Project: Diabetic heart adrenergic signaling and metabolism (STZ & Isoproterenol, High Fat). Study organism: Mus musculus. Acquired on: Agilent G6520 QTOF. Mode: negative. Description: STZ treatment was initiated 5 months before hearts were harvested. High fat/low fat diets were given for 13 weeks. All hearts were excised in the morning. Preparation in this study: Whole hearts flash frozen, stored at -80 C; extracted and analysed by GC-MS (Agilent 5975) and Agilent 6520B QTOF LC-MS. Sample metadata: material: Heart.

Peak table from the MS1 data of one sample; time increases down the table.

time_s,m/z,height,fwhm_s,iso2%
132,372.305,8.3e2,10,-
132,659.348,7.9e2,5,-
132,750.598,7.8e2,8,-
132,767.571,7.8e2,11,-
132,383.143,7.4e2,4,-
132,531.238,6.7e2,11,-
132,863.948,6.6e2,8,-
132,693.569,6.2e2,9,-
132,711.578,6.1e2,7,-
132,710.614,6.0e2,8,-
132,707.562,5.9e2,6,-
133,700.623,1.3e3,14,-
133,743.634,8.3e2,11,-
133,859.931,7.5e2,9,-
133,289.059,7.5e2,21,-
133,715.395,6.7e2,8,-
133,728.630,6.1e2,7,-
134,285.095,1.1e3,8,-
134,827.582,1.1e3,13,-
134,696.636,1.0e3,13,-
134,447.191,7.2e2,8,-
134,439.181,7.1e2,6,-
134,407.173,7.0e2,4,-
134,861.927,6.9e2,12,-
134,1113.995,6.9e2,17,-
134,1021.985,5.6e2,14,-
135,798.393,1.3e3,14,-
135,877.950,1.1e3,18,-
135,371.144,1.1e3,13,-
135,381.261,1.1e3,10,-
135,769.642,1.1e3,13,70
135,357.135,9.5e2,10,-
135,1160.996,8.8e2,18,-
135,740.337,7.4e2,13,-
135,688.600,6.8e2,13,-
135,101.933,6.6e2,6,-
135,691.566,6.5e2,12,-
135,813.636,6.3e2,6,-
136,740.615,1.1e3,8,-
136,672.617,1.0e3,14,-
